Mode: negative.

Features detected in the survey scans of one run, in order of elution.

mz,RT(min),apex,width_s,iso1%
465.322,14.49,1.0e1,5,-
293.182,14.49,1.3e1,4,-
118.901,14.50,1.4e1,4,-
172.869,14.50,1.1e1,3,-
714.207,14.51,1.0e1,4,-
201.853,14.54,1.1e1,6,-
263.165,14.54,8.1e0,3,-
485.276,14.54,2.5e1,4,-
174.861,14.54,2.2e1,3,-
137.008,14.54,2.0e1,10,-
406.271,14.54,8.1e0,3,-
326.192,14.56,9.1e0,2,-
123.901,14.57,1.1e1,8,-
113.930,14.59,1.7e1,9,-
174.864,14.60,2.5e1,4,-
308.748,14.60,8.1e0,7,-
655.423,14.61,3.1e1,5,-
200.857,14.61,3.1e1,10,-
421.226,14.62,1.7e1,7,-
113.924,14.65,1.7e1,14,-
168.840,14.65,1.2e1,5,-
172.833,14.66,1.3e1,5,-
120.902,14.66,5.1e0,4,-
136.889,14.67,2.9e1,17,-
192.929,14.67,7.1e0,7,-
219.841,14.67,5.1e0,5,-
125.897,14.68,7.8e0,4,-
485.281,14.70,2.9e1,10,-
681.295,14.71,1.9e1,5,-
637.162,14.71,8.1e0,4,-
198.864,14.71,7.7e0,4,-
176.861,14.71,1.3e1,6,-
326.181,14.71,9.1e0,5,-
293.182,14.72,2.8e1,5,-
183.859,14.72,8.5e0,6,-
409.244,14.73,2.0e1,4,-
113.927,14.75,2.0e1,4,-
146.925,14.75,7.1e0,7,-
118.926,14.77,1.8e1,7,-
125.927,14.80,3.1e1,4,-
137.005,14.80,9.1e0,5,-
162.838,14.81,8.1e0,9,-
184.861,14.82,7.4e0,3,-
168.838,14.82,9.1e0,3,-
112.988,14.83,2.0e1,9,-
270.862,14.83,9.1e0,5,-
146.936,14.84,1.0e1,3,-
170.837,14.86,1.1e1,6,-
197.810,14.86,1.0e1,4,-
216.852,14.87,2.5e1,8,-
172.859,14.87,1.5e1,4,-
248.795,14.90,6.1e0,5,-
272.793,14.92,1.9e1,4,-
421.226,14.93,2.0e1,5,-
406.272,14.93,1.8e1,11,-
118.902,14.93,1.6e1,9,-
146.933,14.93,1.1e1,3,-
109.937,14.93,5.1e0,4,-
485.291,14.93,2.4e1,4,-
571.361,14.95,6.7e0,4,-
118.928,14.98,2.3e1,5,-
274.786,14.99,2.1e1,6,-
138.887,14.99,9.1e0,4,-
637.157,15.00,1.2e1,3,-
375.705,15.00,6.1e0,5,-
485.282,15.01,2.8e1,5,-
201.860,15.01,1.9e1,5,-
123.908,15.01,1.4e1,4,-
698.497,15.01,7.1e0,2,-
925.221,15.03,1.7e1,4,-
197.852,15.03,9.9e0,5,-
135.895,15.04,1.5e1,4,-
102.933,15.04,1.6e1,6,-
276.788,15.05,2.0e1,9,-
127.928,15.05,1.4e1,6,-
321.223,15.05,7.8e0,3,-
375.705,15.05,6.1e0,5,-
406.276,15.06,2.4e1,4,-
112.985,15.06,2.2e1,11,-
208.824,15.07,2.4e1,12,-
189.855,15.07,1.2e1,4,-
234.813,15.08,1.9e1,5,-
421.228,15.08,1.8e1,3,-
109.942,15.08,7.1e0,6,-
169.873,15.09,1.2e1,5,-
183.853,15.11,1.7e1,4,-
283.786,15.12,1.3e1,3,-
837.459,15.13,2.4e1,3,-
714.183,15.13,1.2e1,4,-
407.276,15.15,8.4e0,4,-
811.401,15.16,7.1e0,5,-
283.780,15.17,1.7e1,5,-
127.928,15.17,7.9e0,4,-
839.502,15.18,1.0e1,6,-
396.264,15.19,1.4e1,4,-
711.495,15.19,1.3e1,4,-
308.753,15.20,2.2e1,6,-
713.181,15.20,2.2e1,7,-
272.787,15.20,1.5e1,3,-
172.863,15.20,1.7e1,5,-
457.316,15.20,1.3e1,2,-
234.822,15.21,2.2e1,7,-
217.852,15.21,2.1e1,9,-
421.219,15.21,2.0e1,7,-
925.211,15.21,1.5e1,4,-
189.853,15.21,1.3e1,4,-
102.932,15.22,1.3e1,4,-
126.928,15.22,9.1e0,4,-
123.903,15.23,1.3e1,18,-
118.927,15.24,2.6e1,9,-
176.856,15.25,1.4e1,4,-
486.282,15.25,1.0e1,6,-
208.827,15.26,2.2e1,5,-
375.718,15.26,9.2e0,6,-
184.864,15.27,2.6e1,6,-
837.475,15.29,3.1e1,3,-
308.753,15.29,1.9e1,7,-
387.693,15.29,1.4e1,7,-
135.895,15.30,1.7e1,5,-
312.760,15.31,1.3e1,4,-
176.861,15.31,2.0e1,5,-
670.495,15.32,8.4e0,5,-
197.852,15.33,1.5e1,5,-
102.936,15.34,2.2e1,8,-
141.926,15.36,1.8e1,8,-
358.715,15.36,1.2e1,5,-
184.869,15.36,2.4e1,4,-
135.891,15.36,1.2e1,4,-
208.822,15.37,2.2e1,5,-
299.770,15.37,1.7e1,4,-
172.864,15.37,1.5e1,4,-
197.857,15.38,2.2e1,10,-
276.793,15.40,2.6e1,4,-
118.928,15.41,2.5e1,6,-
190.858,15.42,1.6e1,5,-
145.927,15.42,1.2e1,10,-
234.816,15.42,2.6e1,10,-
283.782,15.42,2.5e1,4,-
406.267,15.43,2.7e1,7,-
374.708,15.46,2.5e1,7,-
627.442,15.46,1.6e1,5,-
267.787,15.46,1.4e1,3,-
487.633,15.46,1.1e1,5,-
184.865,15.47,2.3e1,10,-
287.779,15.47,1.2e1,3,-
713.178,15.48,2.7e1,12,-
176.858,15.48,1.7e1,3,-
421.238,15.48,1.5e1,4,-
189.856,15.48,1.4e1,4,-
375.712,15.48,1.1e1,4,-
485.286,15.49,2.9e1,4,-
283.789,15.49,2.4e1,4,-
306.756,15.49,1.2e1,4,-
263.167,15.50,1.2e1,3,-
183.855,15.52,1.8e1,3,-
174.866,15.53,2.8e1,6,-
118.928,15.53,2.7e1,10,-
234.822,15.53,2.6e1,12,-
378.700,15.53,9.1e0,5,-
485.273,15.54,2.4e1,3,-
126.934,15.54,1.1e1,8,-
406.272,15.55,3.0e1,9,-
637.155,15.56,1.2e1,4,-
273.794,15.56,1.0e1,3,-
272.790,15.58,2.5e1,5,-
210.821,15.58,1.7e1,8,-
176.860,15.59,1.4e1,11,-
189.855,15.60,1.0e1,4,-
135.892,15.61,1.1e1,12,-
926.265,15.62,2.0e1,6,-
278.780,15.64,1.0e1,5,-
141.928,15.64,1.0e1,5,-
381.279,15.65,2.6e1,3,-
381.269,15.66,2.6e1,5,-
132.924,15.66,1.1e1,4,-
234.821,15.67,2.5e1,6,-
272.797,15.67,2.0e1,5,-
472.643,15.67,6.1e0,4,-
201.856,15.68,2.9e1,4,-
376.703,15.70,1.4e1,3,-
102.933,15.72,1.8e1,4,-
311.165,15.72,6.1e0,2,-
118.898,15.73,1.4e1,5,-
714.186,15.73,1.4e1,3,-
699.475,15.75,1.1e1,4,-
842.453,15.75,8.1e0,4,-
299.777,15.75,2.3e1,9,-
926.232,15.75,1.8e1,4,-
185.858,15.75,9.1e0,5,-
939.373,15.75,6.1e0,4,-
838.468,15.76,2.3e1,3,-
374.710,15.76,2.0e1,4,-
383.715,15.76,1.7e1,7,-
683.506,15.76,1.2e1,4,-
297.782,15.76,1.1e1,6,-
132.920,15.76,1.0e1,5,-
167.858,15.76,1.0e1,5,-
135.897,15.77,1.6e1,2,-
667.503,15.77,1.0e1,3,-
118.930,15.78,2.7e1,13,-
406.277,15.80,2.8e1,4,-
357.154,15.80,2.4e1,5,-
456.656,15.80,5.1e0,5,-
292.778,15.80,9.6e0,5,-
263.164,15.81,2.6e1,4,-
217.855,15.81,2.5e1,4,-
299.781,15.81,2.2e1,8,-
255.232,15.82,1.9e1,3,-
308.757,15.82,1.6e1,3,-
403.165,15.82,1.3e1,6,-
132.867,15.82,6.1e0,3,-
109.938,15.83,7.1e0,4,-
429.084,15.84,1.4e1,4,-
691.508,15.84,9.5e0,4,-
485.278,15.86,2.9e1,7,-
283.783,15.86,2.3e1,3,-
208.825,15.86,1.9e1,12,-
395.256,15.86,1.1e1,3,-
135.895,15.86,1.1e1,6,-
169.875,15.86,1.4e1,4,-
236.818,15.86,1.4e1,7,-
132.924,15.86,9.1e0,5,-
837.477,15.88,2.8e1,6,-
959.586,15.88,1.8e1,3,-
499.350,15.88,1.0e1,4,-
465.333,15.89,1.7e1,5,-
838.465,15.89,1.0e1,4,-
232.823,15.90,7.4e0,5,-
406.273,15.91,3.1e1,3,-
114.932,15.91,3.0e1,7,-
374.715,15.91,2.1e1,3,-
375.703,15.91,1.4e1,4,-
763.592,15.91,1.4e1,3,-
185.867,15.91,1.4e1,3,-
820.505,15.91,7.1e0,5,-
169.873,15.92,1.9e1,5,-
162.839,15.92,7.1e0,5,-
176.862,15.93,1.0e1,6,-
102.931,15.94,1.7e1,5,-
255.227,15.94,9.1e0,4,-
713.179,15.95,2.9e1,5,-
308.750,15.95,2.4e1,10,-
276.787,15.95,1.4e1,3,-
273.789,15.95,1.3e1,3,-
925.205,15.96,2.3e1,4,-
142.937,15.96,1.0e1,4,-
210.818,15.96,9.1e0,8,-
453.330,15.97,2.7e1,3,-
381.166,15.97,1.3e1,4,-
185.861,15.97,1.0e1,3,-
383.703,15.98,2.2e1,9,-
222.842,15.98,1.6e1,6,-
499.361,15.99,2.5e1,4,-
465.337,15.99,1.9e1,10,-
927.244,15.99,9.5e0,4,-
925.228,16.00,2.1e1,3,-
306.762,16.00,1.4e1,5,-
376.716,16.00,1.4e1,3,-
837.486,16.02,2.5e1,8,-
202.860,16.02,2.0e1,3,-
421.209,16.02,9.0e0,4,-
283.777,16.02,2.0e1,5,-
162.841,16.02,8.1e0,5,-
102.937,16.03,2.0e1,7,-
174.863,16.03,1.4e1,5,-
699.479,16.03,1.1e1,4,-
789.227,16.03,7.9e0,3,-
725.431,16.04,1.8e1,4,-
763.571,16.04,1.8e1,7,-
218.825,16.06,2.6e1,10,-
160.844,16.06,1.1e1,4,-
238.832,16.06,9.7e0,5,-
232.828,16.06,8.8e0,5,-
198.865,16.08,1.5e1,5,-
118.931,16.08,1.6e1,3,-
197.858,16.08,1.6e1,4,-
299.774,16.08,1.5e1,4,-
274.788,16.09,1.9e1,5,-
169.879,16.11,6.1e0,3,-
805.608,16.13,1.1e1,4,-
406.275,16.13,2.5e1,8,-
118.902,16.13,2.0e1,8,-
925.225,16.14,2.2e1,6,-
202.853,16.14,1.7e1,4,-
198.858,16.15,2.2e1,10,-
465.337,16.15,1.7e1,3,-
182.989,16.15,1.2e1,7,-
217.848,16.15,1.1e1,5,-
267.788,16.15,8.1e0,4,-
685.482,16.17,2.0e1,8,-
135.899,16.17,1.4e1,4,-
135.895,16.18,1.2e1,4,-
102.935,16.19,1.9e1,2,-
236.817,16.19,2.0e1,6,-
118.929,16.19,1.7e1,5,-
299.765,16.20,1.6e1,5,-
705.492,16.20,9.1e0,7,-
292.757,16.20,7.1e0,5,-
759.614,16.20,6.1e0,5,-
293.184,16.21,2.8e1,7,-
641.446,16.22,1.1e1,6,-
297.785,16.22,9.1e0,5,-
805.615,16.23,1.8e1,6,-
217.856,16.23,7.4e0,6,-
197.856,16.24,1.9e1,11,-
190.861,16.24,6.1e0,5,-
202.857,16.24,1.7e1,5,-
145.923,16.24,1.4e1,2,-
738.480,16.24,5.1e0,4,-
198.864,16.25,2.2e1,8,-
169.876,16.25,9.1e0,7,-
485.277,16.26,2.4e1,5,-
132.867,16.26,5.1e0,5,-
926.235,16.28,2.2e1,5,-
714.202,16.28,1.4e1,4,-
358.708,16.29,8.1e0,2,-
102.936,16.30,2.5e1,4,-
686.494,16.30,1.8e1,5,-
682.548,16.30,9.1e0,6,-
481.327,16.31,2.7e1,3,-
755.581,16.31,6.1e0,4,-
495.346,16.32,2.4e1,5,-
300.786,16.32,8.1e0,4,-
693.529,16.33,7.1e0,3,-
465.334,16.34,2.8e1,7,-
713.187,16.34,2.6e1,5,-
114.936,16.35,2.6e1,5,-
197.862,16.35,1.4e1,4,-
265.150,16.35,8.9e0,5,-
263.160,16.35,2.0e1,3,-
902.685,16.35,2.0e1,6,36
272.785,16.35,1.1e1,4,-
118.932,16.36,1.5e1,12,-
141.928,16.37,9.6e0,6,-
216.857,16.39,1.8e1,5,-
174.866,16.39,1.2e1,4,-
925.227,16.40,3.0e1,16,-
692.550,16.40,1.2e1,5,-
837.465,16.40,1.2e1,4,-
118.901,16.41,1.5e1,9,-
185.864,16.41,1.1e1,7,-
642.467,16.41,4.1e0,3,-
926.216,16.41,1.5e1,3,-
150.893,16.41,4.1e0,10,-
325.190,16.42,2.2e1,6,-
764.567,16.42,2.2e1,4,-
339.196,16.43,1.2e1,5,-
102.933,16.44,1.9e1,5,-
118.927,16.44,1.4e1,9,-
213.867,16.44,7.1e0,6,-
926.246,16.45,1.7e1,5,-
699.491,16.45,1.3e1,5,-
144.926,16.46,3.0e1,7,-
763.571,16.46,3.0e1,7,-
218.827,16.46,2.7e1,9,-
719.567,16.46,1.3e1,4,-
741.473,16.46,7.1e0,4,-
459.317,16.46,1.4e1,4,-
497.301,16.46,1.0e1,3,-
395.258,16.46,1.0e1,4,-
467.327,16.47,2.7e1,5,-
614.469,16.47,1.8e1,3,-
670.438,16.47,6.1e0,4,-
293.176,16.49,2.1e1,4,-
685.506,16.49,1.7e1,3,-
569.351,16.49,9.1e0,5,-
263.170,16.50,2.4e1,8,-
235.820,16.50,1.6e1,4,-
183.857,16.50,1.2e1,3,-
114.935,16.51,1.9e1,6,-
698.491,16.51,9.1e0,4,-
202.862,16.53,1.7e1,8,-
613.449,16.54,2.9e1,4,-
713.179,16.54,2.8e1,30,-
123.900,16.54,1.1e1,10,-
445.314,16.54,5.1e0,4,-
712.484,16.55,2.1e1,6,-
263.166,16.56,2.9e1,4,-
120.998,16.56,1.7e1,7,-
449.318,16.56,7.1e0,5,-
239.066,16.57,5.1e0,7,-
102.931,16.57,1.7e1,7,-
182.994,16.57,1.4e1,7,-
1001.279,16.57,1.4e1,3,-
135.895,16.58,1.5e1,9,-
114.940,16.58,1.3e1,3,-
509.349,16.58,1.3e1,5,-
339.195,16.58,1.2e1,5,-
454.345,16.58,8.1e0,5,-
293.182,16.59,2.0e1,6,-
485.294,16.60,2.3e1,4,-
714.178,16.61,1.8e1,5,-
655.483,16.62,1.6e1,3,-
184.866,16.63,2.7e1,4,-
222.840,16.63,1.3e1,9,-
197.852,16.63,1.3e1,5,-
887.680,16.63,1.2e1,5,-
256.104,16.63,4.4e0,4,-
264.162,16.64,1.7e1,3,-
764.558,16.65,2.4e1,5,-
